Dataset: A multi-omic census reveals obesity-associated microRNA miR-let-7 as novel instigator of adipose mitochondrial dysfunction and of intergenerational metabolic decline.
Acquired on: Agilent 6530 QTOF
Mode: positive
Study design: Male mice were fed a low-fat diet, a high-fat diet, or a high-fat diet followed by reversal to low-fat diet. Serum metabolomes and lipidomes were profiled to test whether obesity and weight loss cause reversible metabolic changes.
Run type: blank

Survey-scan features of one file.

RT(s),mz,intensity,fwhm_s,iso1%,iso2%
85,215.101,5.2e3,3,-,-
86,170.079,1.1e4,2,-,-
86,148.097,8.3e3,2,-,-
87,166.086,3.8e3,2,-,-
87,130.008,5.3e3,168,-,-
89,81.521,6.2e3,224,-,-
90,199.068,6.2e3,3,-,-
90,130.049,7.3e3,2,-,-
94,125.986,8.1e3,178,-,-
95,208.154,5.5e3,3,-,-
103,61.008,4.4e3,181,-,-
113,179.990,5.8e3,163,-,-
124,275.090,2.5e4,3,10,-
124,297.070,9.2e3,3,12,-
124,252.144,8.8e3,3,11,-
124,140.068,7.1e3,4,-,-
124,136.051,3.6e3,3,-,-
126,243.095,3.5e3,4,13,-
148,294.017,1.3e4,3,-,-
149,268.175,1.1e4,3,13,-
150,258.095,9.1e3,3,-,-
151,187.057,2.0e4,3,-,-
151,165.075,1.4e4,3,7,-
151,182.102,1.2e4,3,-,-
151,119.070,4.9e3,3,-,-
151,102.013,6.1e3,140,-,-
152,151.096,5.5e4,3,7,-
152,168.123,2.0e4,3,8,2
152,89.060,5.2e3,3,-,-
152,173.078,9.9e4,4,8,1
152,189.052,7.4e3,4,-,-
161,84.081,4.6e3,4,-,-
161,43.055,4.1e3,4,-,-
169,100.109,8.0e3,4,-,-
175,122.093,7.6e3,6,12,-
179,141.958,2.5e4,168,-,-
184,182.985,1.4e4,182,-,-
190,176.128,1.6e4,4,11,7
191,97.969,5.0e3,161,-,-
204,233.099,4.7e3,6,-,-
211,194.118,4.0e3,14,-,-
213,311.071,1.2e4,1,-,-
213,357.066,5.0e3,2,-,-
214,319.115,8.6e4,2,11,3
214,341.097,2.8e4,2,13,-
214,140.068,8.2e3,4,-,-
214,363.079,6.3e3,2,16,-
214,373.035,4.4e3,2,-,-
214,136.050,3.7e3,5,-,-
215,333.094,6.0e3,2,-,-
216,308.033,8.9e4,2,7,1
216,330.014,1.6e4,2,-,-
216,296.171,1.1e4,2,-,-
216,198.074,9.5e3,4,-,-
216,318.154,5.9e3,1,-,-
218,178.122,7.0e3,11,15,-
219,191.091,4.4e3,2,-,-
219,231.084,3.3e4,2,9,3
219,312.201,1.1e4,2,-,-
220,318.152,5.0e3,2,-,-
221,272.110,4.0e3,3,16,-
224,302.121,3.6e4,2,12,-
224,280.139,4.6e3,1,-,-
225,217.105,4.3e5,2,9,2
225,195.123,3.1e5,2,8,1
225,212.149,3.6e4,2,10,-
225,233.079,1.7e4,2,9,9
225,133.086,3.6e3,2,-,-
226,231.084,1.2e5,2,9,-
226,209.102,9.2e4,2,10,-
226,226.129,2.1e4,2,9,-
226,163.097,4.9e3,2,-,-
227,483.141,8.2e3,1,20,-
227,247.057,5.8e3,2,10,-
227,363.141,9.3e4,2,13,3
227,385.123,2.8e4,2,14,-
227,253.066,1.9e4,2,9,3
227,401.093,5.7e3,2,-,-
227,407.107,3.9e3,2,-,-
227,451.131,4.9e3,2,-,-
228,362.179,5.4e3,2,-,-
228,140.068,5.2e3,4,-,-
228,340.197,4.8e3,2,-,-
229,356.228,5.3e3,2,-,-
229,355.097,4.7e3,2,-,-
229,377.120,5.9e3,2,14,-
229,277.126,5.6e3,3,14,-
229,328.160,3.9e3,2,16,-
230,254.103,5.3e3,2,-,-
232,122.054,1.7e4,206,7,-
234,100.076,1.2e5,11,6,1
235,407.168,1.0e5,2,15,3
235,429.149,3.6e4,2,-,-
235,140.068,5.9e3,3,-,-
235,451.133,5.1e3,2,-,-
235,445.119,4.0e3,2,20,-
235,316.137,5.0e3,2,-,-
236,346.147,2.5e4,2,17,-
236,324.165,8.7e3,2,18,-
236,384.223,3.6e3,2,-,-
236,275.110,2.3e4,2,12,-
236,270.156,4.4e3,2,-,-
236,235.118,4.2e3,2,-,-
237,421.148,5.1e3,2,-,-
237,372.186,4.4e3,2,-,-
238,261.132,4.6e5,2,11,2
238,239.150,4.2e5,2,11,2
238,256.176,2.1e5,2,11,2
238,277.105,3.1e4,2,12,10
238,133.086,5.1e3,2,-,-
239,275.110,2.1e5,2,11,-
239,253.128,9.0e4,2,11,2
239,270.155,8.7e4,2,12,-
239,291.083,1.5e4,2,-,-
240,297.092,2.5e4,2,12,3
240,451.194,1.0e5,2,18,4
240,473.176,4.0e4,2,20,5
240,495.158,4.8e3,2,-,-
240,489.147,4.7e3,2,25,-
243,465.174,3.9e3,2,25,-
243,390.174,8.8e3,2,25,-
243,368.192,8.4e3,2,18,-
243,385.217,4.2e3,2,-,-
244,416.212,1.1e4,2,25,-
244,421.167,1.1e4,2,21,-
244,443.150,5.7e3,2,19,-
244,341.042,5.1e3,3,-,-
245,517.201,3.1e4,2,22,6
245,512.245,6.8e3,2,27,8
245,539.185,3.6e3,2,-,-
245,495.220,7.4e4,2,20,5
246,300.202,3.7e5,2,14,2
246,305.157,2.5e5,2,13,2
246,283.175,1.7e5,2,13,2
246,321.131,1.8e4,2,19,12
247,196.097,7.8e3,2,9,-
247,218.080,7.6e3,2,-,-
248,319.136,1.6e5,2,13,3
248,335.110,1.4e4,2,13,9
248,341.118,1.2e4,2,15,-
248,314.181,1.6e5,2,14,3
248,297.154,5.0e4,3,12,3
249,465.193,1.1e4,2,22,-
249,210.113,9.6e4,2,12,-
249,460.238,1.4e4,2,23,-
249,245.100,4.7e3,2,-,-
249,434.199,4.5e3,2,-,-
249,412.218,3.5e3,2,-,-
250,539.246,6.2e4,2,23,6
250,561.228,4.3e4,2,21,7
250,556.272,3.1e4,2,23,5
250,577.201,4.9e3,2,24,-
252,232.094,2.4e4,2,14,-
252,344.228,3.1e5,2,15,3
252,349.183,9.1e4,2,15,4
252,327.201,5.1e4,2,18,-
252,365.157,1.3e4,2,17,11
253,114.088,3.6e3,7,-,-
253,504.264,1.3e4,2,-,-
253,509.219,8.0e3,2,24,5
254,583.272,3.6e4,2,24,6
254,600.298,3.6e4,2,24,7
254,605.254,3.0e4,2,24,8
254,358.207,1.4e5,2,15,3
254,363.162,5.7e4,2,17,-
254,341.180,1.6e4,2,24,-
254,385.144,1.4e4,2,19,-
255,379.136,7.8e3,2,-,-
255,130.159,3.1e4,7,11,-
257,627.299,2.4e4,2,33,7
257,325.145,5.5e3,2,29,-
257,388.254,1.6e5,2,17,3
257,393.210,3.2e4,2,18,3
257,644.324,2.4e4,2,28,7
257,649.280,1.9e4,2,27,7
257,371.227,1.3e4,2,-,-
257,409.184,5.7e3,2,-,-
258,548.290,1.0e4,2,28,-
258,553.246,5.5e3,2,23,-
258,114.079,3.7e3,4,-,-
258,219.042,4.6e3,2,-,-
258,270.191,1.2e4,2,16,-
258,275.146,8.3e3,2,-,-
258,253.164,7.0e3,2,-,-
259,284.170,5.6e3,2,-,-
260,402.233,7.9e4,2,18,5
260,260.090,3.2e4,2,-,-
260,407.189,3.1e4,2,16,5
260,220.096,2.8e4,2,13,-
260,497.189,1.1e4,2,30,-
260,429.170,9.6e3,2,-,-
260,385.207,5.9e3,2,-,-
260,423.163,5.4e3,2,18,11
260,276.064,6.6e3,3,21,-
260,688.351,1.5e4,2,32,9
260,347.157,1.3e4,2,28,-
260,671.324,1.1e4,2,35,-
260,336.166,9.6e3,2,31,-
260,693.305,8.8e3,2,29,12
260,344.680,7.3e3,2,38,-
261,276.179,3.6e3,2,-,-
261,592.317,7.0e3,2,-,-
261,166.086,1.8e4,2,14,-
262,432.280,7.5e4,2,21,4
262,437.234,1.2e4,2,23,6
262,415.253,5.7e3,2,-,-
263,122.058,4.6e4,2,8,-
263,366.692,1.8e4,2,31,-
263,732.377,6.3e3,2,33,-
263,369.171,1.2e4,2,35,-
263,358.181,1.0e4,2,32,-
264,446.259,3.9e4,2,20,4
264,451.214,1.4e4,2,19,-
264,275.100,1.3e4,2,-,-
265,149.023,9.7e3,2,-,-
265,314.217,9.6e3,2,19,-
266,476.306,3.4e4,2,25,6
266,481.261,6.6e3,2,25,-
266,380.192,5.4e3,2,37,-
266,388.706,1.8e4,2,36,-
266,391.184,1.0e4,2,39,-
266,215.125,2.6e4,4,-,-
266,193.143,7.8e3,4,-,-
266,328.196,3.9e3,2,21,-
268,490.286,1.7e4,2,22,5
268,495.241,5.8e3,2,25,-
268,410.719,1.5e4,2,44,-
268,413.198,7.8e3,2,39,-
269,520.332,2.2e4,2,25,6
269,525.288,4.1e3,2,25,-
270,358.242,4.9e3,2,-,-
271,432.732,1.1e4,2,33,-
271,435.211,4.6e3,2,41,-
272,534.311,8.1e3,2,28,-
272,564.359,1.3e4,2,26,7
273,454.745,5.2e3,2,-,-
273,226.105,6.4e3,2,-,-
274,210.111,4.9e3,2,-,-
274,140.069,4.5e3,3,-,-
274,271.116,4.7e3,1,11,-
274,346.185,5.2e3,2,-,-
275,263.068,2.4e5,2,11,2
275,525.128,5.0e4,2,22,5
275,285.050,4.0e4,2,12,-
275,547.110,2.2e4,2,21,-
275,301.020,7.8e3,2,-,-
275,579.047,7.1e3,2,28,-
275,165.091,6.9e3,2,17,-
275,179.511,5.9e3,2,-,-
275,383.111,5.1e3,2,-,-
275,118.086,4.7e3,22,-,-
275,578.336,4.6e3,2,33,-
275,563.076,4.5e3,2,33,-
275,77.039,3.9e3,2,-,-
275,358.010,3.9e3,3,-,-
275,608.384,1.0e4,2,27,-
275,316.987,8.1e3,3,19,12
275,116.071,6.1e3,3,-,-
275,204.124,5.3e3,2,14,-
278,652.410,7.4e3,2,34,9
279,137.132,6.5e3,4,15,-
279,81.070,3.9e3,3,9,-
279,106.086,3.6e3,30,-,-
280,357.236,3.7e3,2,28,-
280,89.507,1.2e4,210,-,-
280,229.041,9.0e3,8,-,-
280,169.086,3.8e3,2,-,-
282,288.196,5.5e3,2,-,-
283,127.111,3.9e3,5,-,-
284,140.068,5.0e3,9,-,-
284,351.122,3.7e3,1,-,-
284,483.136,5.6e3,1,-,-
285,461.154,5.8e3,2,-,-
285,657.145,5.3e4,3,27,7
285,345.047,2.3e4,3,16,-
285,361.013,1.8e4,3,16,-
285,181.011,1.2e4,4,17,-
285,349.063,6.0e3,3,-,-
285,689.083,3.8e3,3,38,19
285,1027.107,3.5e3,2,53,27
286,307.095,9.3e5,2,13,2
286,613.182,4.4e5,2,27,6
286,635.163,2.3e5,2,26,8
286,329.076,2.2e5,3,14,2
286,651.131,2.8e4,2,27,12
286,973.185,2.5e4,2,42,19
286,667.100,2.5e4,2,29,12
286,995.167,1.0e4,2,42,20
286,77.039,7.7e3,2,10,-
286,673.119,7.1e3,3,31,25
286,957.214,6.1e3,2,43,19
286,165.091,5.9e3,2,14,-
286,985.212,5.0e3,2,47,18
286,209.117,4.2e3,3,17,-
286,941.233,4.1e3,2,55,71
286,427.137,3.9e3,3,21,-
286,417.129,1.1e4,2,19,-
286,173.025,7.9e3,3,15,-
286,395.146,7.1e3,2,-,-
286,351.060,5.6e3,4,-,-
287,304.191,3.7e4,2,20,4
287,505.181,6.3e3,2,28,-
287,296.150,8.8e3,2,12,-
287,483.198,4.3e3,2,20,-
289,483.137,2.2e4,2,23,4
289,114.067,4.6e3,40,-,-
290,140.068,4.4e3,4,-,-
290,141.959,9.1e3,6,-,-
290,245.138,4.1e3,2,-,-
291,395.147,8.7e3,2,-,-
291,182.984,5.7e3,6,12,-
291,275.100,4.3e3,2,-,-
291,527.163,2.7e4,2,24,-
291,483.194,7.6e3,3,-,-
291,116.071,5.1e3,2,-,-
292,354.154,6.7e3,2,23,-
292,417.129,4.3e3,3,-,-
292,505.180,9.5e3,2,-,-
292,461.154,1.7e4,2,21,-
292,439.172,1.3e4,1,24,-
293,203.025,1.3e4,4,-,-
293,195.038,7.9e3,4,-,-
293,657.206,4.2e3,3,29,-
293,351.121,1.9e6,3,16,3
293,701.234,7.0e5,2,32,8
293,373.103,5.3e5,3,15,3
293,723.215,1.3e5,2,32,11
293,739.184,2.3e4,3,35,15
293,304.191,1.7e4,2,18,3
293,125.000,8.2e3,3,-,-
293,77.039,7.0e3,3,10,-
293,777.135,4.8e3,4,38,17
293,363.100,3.6e3,3,36,-
293,754.154,3.5e3,2,-,-
293,389.074,4.1e4,3,17,9
293,755.152,3.7e4,3,35,14
293,165.091,8.8e3,2,-,-
293,421.083,4.0e3,5,-,-
294,405.039,2.2e4,4,19,10
294,549.206,1.9e4,2,23,-
294,527.225,6.6e3,2,28,-
294,393.089,6.2e3,4,-,-
294,745.197,7.1e4,3,32,8
294,761.171,8.6e3,3,37,-
294,395.087,6.9e3,4,20,-
294,137.132,4.2e4,2,11,-
294,81.070,1.3e4,2,-,-
295,505.181,1.7e4,2,22,-
295,483.198,1.9e4,1,-,-
295,218.212,6.1e3,2,17,-
296,588.276,7.7e3,2,31,8
296,593.234,7.0e3,2,-,-
296,615.217,6.5e3,2,29,-
296,439.173,1.6e4,2,21,-
296,461.154,1.5e4,2,26,7
296,141.959,7.6e3,4,9,-
296,125.986,4.1e3,4,-,-
296,499.112,4.0e3,2,-,-
297,182.985,5.1e3,4,12,-
297,571.190,4.0e4,1,-,-
297,549.207,1.2e4,2,-,-
297,587.164,4.4e3,2,22,-
297,659.242,3.6e3,1,-,-
297,632.302,6.1e3,2,31,-
298,505.180,2.0e4,2,24,5
298,637.259,5.1e3,2,-,-
298,484.201,4.5e3,4,-,-
298,365.133,4.1e3,2,20,-
298,225.038,1.1e4,4,-,-
298,165.091,5.8e3,3,14,-
299,395.147,2.9e6,3,19,3
299,417.129,7.1e5,3,18,3
299,789.286,2.8e5,2,34,9
299,811.267,6.6e4,2,36,16
299,433.100,5.5e4,3,19,9
299,843.205,3.4e4,3,38,20
299,125.000,1.0e4,3,-,-
299,169.026,5.1e3,3,-,-
299,827.235,2.0e4,3,42,15
299,77.039,6.0e3,3,9,-
299,571.249,5.1e3,2,30,-
299,209.117,3.9e3,3,-,-
299,449.066,2.8e4,4,23,11
299,225.036,1.2e4,3,21,-
299,217.051,8.2e3,4,-,-
299,681.286,4.0e3,2,-,-
300,833.250,8.8e4,3,34,10
300,437.115,5.0e3,4,-,-
300,549.206,2.4e4,3,25,8
300,849.223,1.2e4,4,38,-
300,527.224,1.0e4,4,26,-
301,505.181,1.7e4,2,23,6
301,500.225,1.4e4,2,23,8
301,483.198,1.1e4,1,27,-
301,615.220,2.6e4,1,-,-
301,182.985,4.3e3,3,-,-
302,544.250,1.4e4,2,26,7
302,676.330,7.5e3,2,35,-
302,141.958,6.3e3,3,-,-
302,659.245,8.0e3,2,-,-
